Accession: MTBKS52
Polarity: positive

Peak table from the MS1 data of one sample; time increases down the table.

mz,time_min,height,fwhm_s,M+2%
262.147,2.20,1.0e1,4,-
565.147,2.20,7.1e0,4,-
113.967,2.21,3.9e1,14,-
569.136,2.21,1.8e1,4,-
120.084,2.22,9.1e0,6,-
158.009,2.23,1.5e1,4,-
141.959,2.24,4.1e1,9,-
150.058,2.24,2.2e1,5,-
333.186,2.25,5.1e0,6,-
128.958,2.26,2.9e1,3,-
489.272,2.27,1.0e1,6,-
145.056,2.27,7.3e0,5,-
148.060,2.27,6.1e0,4,-
286.159,2.27,1.2e1,2,-
102.013,2.27,6.7e0,5,-
298.130,2.27,5.1e0,2,-
418.140,2.27,5.1e0,5,-
202.955,2.28,6.1e0,4,-
239.109,2.29,1.8e1,3,-
140.051,2.29,8.4e0,4,-
130.970,2.30,3.6e1,11,-
524.238,2.30,5.1e0,4,-
303.148,2.31,2.2e1,4,-
128.953,2.32,3.4e1,8,-
203.064,2.32,1.0e1,6,-
383.181,2.33,5.1e0,3,-
120.078,2.33,1.1e1,6,-
354.012,2.33,9.1e0,2,-
415.211,2.34,5.1e0,2,-
114.973,2.35,1.5e1,4,-
141.960,2.36,3.8e1,8,-
271.080,2.37,9.8e0,4,-
102.096,2.37,8.1e0,6,-
179.050,2.38,1.6e1,5,-
317.189,2.38,9.1e0,4,-
293.122,2.38,7.1e0,3,-
158.005,2.39,1.3e1,2,-
376.175,2.39,1.3e1,3,-
350.100,2.40,3.4e1,3,-
114.975,2.40,9.1e0,8,-
110.019,2.40,8.1e0,6,-
100.113,2.40,5.1e0,3,-
328.203,2.41,3.5e1,4,-
143.958,2.41,1.0e1,5,-
305.125,2.42,4.5e1,3,-
215.136,2.42,1.8e1,4,-
535.129,2.42,1.8e1,3,-
115.969,2.42,8.1e0,11,-
121.089,2.43,2.5e1,3,-
187.063,2.43,1.9e1,2,-
112.961,2.44,8.9e0,6,-
116.068,2.44,6.3e0,5,-
130.052,2.44,5.1e0,4,-
113.966,2.45,4.5e1,19,-
149.950,2.45,5.1e0,4,-
130.967,2.46,3.8e1,7,-
247.132,2.47,3.6e1,3,-
111.017,2.47,1.3e1,5,-
423.126,2.47,5.1e0,4,-
104.106,2.48,5.1e0,4,-
297.084,2.49,5.9e0,5,-
171.151,2.49,8.1e0,4,-
247.967,2.50,2.1e1,4,-
219.970,2.51,3.6e1,4,-
320.186,2.51,1.3e1,4,-
171.028,2.51,1.2e1,4,-
111.022,2.52,1.6e1,8,-
180.095,2.52,8.1e0,4,-
297.162,2.54,2.0e1,2,-
103.058,2.55,4.1e1,3,-
389.211,2.56,1.9e1,2,-
535.196,2.56,6.1e0,4,-
157.043,2.57,5.1e0,5,-
186.960,2.58,2.6e1,6,-
395.138,2.58,1.9e1,2,-
114.977,2.58,8.2e0,4,-
745.368,2.59,3.0e1,7,-
348.186,2.59,1.8e1,5,-
378.175,2.59,6.1e0,3,-
110.021,2.59,6.1e0,6,-
344.089,2.60,3.3e1,5,-
112.962,2.60,7.3e0,6,-
222.083,2.60,7.1e0,4,-
434.164,2.60,4.6e1,5,-
141.963,2.60,3.9e1,41,-
213.167,2.61,7.1e0,4,-
317.183,2.62,2.5e1,5,-
114.973,2.62,6.1e0,3,-
158.008,2.63,1.2e1,4,-
102.091,2.63,7.1e0,9,-
510.228,2.63,4.1e0,4,-
371.009,2.65,2.1e1,5,-
137.030,2.65,2.0e1,4,-
249.129,2.66,2.4e1,4,-
123.044,2.66,6.0e0,3,-
171.067,2.66,1.3e1,3,-
343.211,2.66,6.1e0,5,-
102.019,2.66,4.5e0,3,-
110.020,2.66,4.1e0,5,-
139.039,2.68,1.7e1,3,-
145.951,2.68,1.2e1,4,-
242.102,2.71,2.8e1,4,-
438.135,2.71,5.0e0,4,-
308.089,2.71,3.8e1,4,-
128.954,2.72,3.7e1,19,-
173.131,2.72,2.6e1,3,-
331.202,2.72,1.7e1,3,-
290.172,2.73,3.1e1,3,-
112.958,2.74,7.1e0,4,-
319.134,2.74,5.1e0,3,-
112.019,2.75,9.0e0,3,-
229.119,2.76,2.1e1,4,-
158.086,2.77,2.1e1,6,-
289.980,2.77,7.1e0,4,-
230.113,2.77,5.1e0,3,-
308.095,2.77,4.6e1,4,-
114.972,2.78,1.2e1,5,-
149.954,2.78,7.1e0,4,-
110.023,2.78,5.1e0,3,-
243.143,2.79,1.9e1,3,-
145.927,2.80,6.1e0,4,-
111.021,2.81,2.0e1,3,-
102.093,2.81,5.1e0,7,-
379.212,2.82,8.1e0,2,-
138.055,2.83,7.1e0,2,-
259.043,2.84,3.0e1,5,-
234.162,2.85,1.7e1,3,-
132.103,2.86,2.3e1,2,-
100.510,2.86,6.1e0,5,-
189.124,2.88,3.2e1,4,-
141.960,2.91,4.0e1,4,-
360.210,2.91,1.6e1,5,-
154.995,2.92,6.1e0,6,-
135.102,2.93,4.0e1,4,-
168.070,2.93,2.6e1,4,-
417.254,2.94,1.1e1,5,-
213.162,2.95,1.3e1,3,-
128.956,2.98,3.5e1,16,-
229.160,2.99,3.0e1,4,-
158.003,2.99,1.7e1,9,-
461.232,2.99,1.1e1,5,-
143.960,2.99,5.1e0,5,-
111.022,3.00,1.5e1,11,-
142.962,3.00,6.1e0,4,-
146.060,3.01,2.0e1,3,-
130.970,3.02,4.5e1,9,-
330.194,3.02,1.0e1,4,-
117.933,3.02,7.1e0,5,-
132.098,3.02,5.1e0,4,-
239.156,3.03,1.8e1,5,-
151.988,3.06,9.4e0,3,-
112.015,3.06,8.1e0,4,-
102.011,3.06,5.2e0,3,-
434.167,3.09,1.7e1,3,-
115.966,3.09,9.1e0,7,-
151.036,3.09,8.1e0,5,-
464.173,3.10,8.1e0,6,-
302.222,3.12,1.5e1,4,-
266.161,3.13,7.1e0,3,-
158.006,3.15,1.3e1,7,-
112.020,3.16,8.1e0,4,-
156.966,3.16,6.1e0,3,-
420.165,3.17,8.1e0,4,-
110.020,3.17,7.1e0,6,-
102.100,3.17,4.1e0,4,-
146.062,3.19,4.0e1,4,-
144.085,3.19,8.1e0,3,-
128.953,3.20,3.4e1,10,-
159.089,3.20,2.4e1,2,-
192.067,3.20,1.8e1,4,-
139.023,3.21,6.7e0,5,-
102.021,3.23,7.1e0,3,-
159.965,3.24,9.1e0,3,-
100.504,3.24,8.1e0,2,-
145.932,3.25,1.2e1,4,-
102.091,3.25,7.1e0,3,-
727.219,3.26,2.2e1,4,-
141.962,3.27,3.8e1,4,-
154.995,3.27,9.7e0,8,-
130.967,3.29,3.7e1,10,-
142.974,3.29,8.1e0,6,-
504.276,3.31,5.1e0,3,-
158.003,3.31,1.4e1,5,-
156.969,3.31,7.1e0,4,-
155.039,3.31,6.5e0,3,-
114.974,3.33,1.3e1,3,-
110.017,3.33,1.0e1,4,-
568.299,3.34,1.7e1,4,-
222.115,3.35,9.1e0,4,-
205.099,3.37,1.0e1,4,-
130.007,3.37,7.1e0,4,-
581.163,3.37,1.9e1,6,-
113.967,3.38,4.4e1,39,-
114.094,3.38,1.1e1,3,-
599.179,3.39,3.0e1,4,-
145.932,3.39,1.1e1,3,-
169.981,3.39,5.1e0,5,-
128.954,3.40,4.1e1,6,-
114.969,3.40,1.1e1,10,-
333.156,3.40,8.1e0,4,-
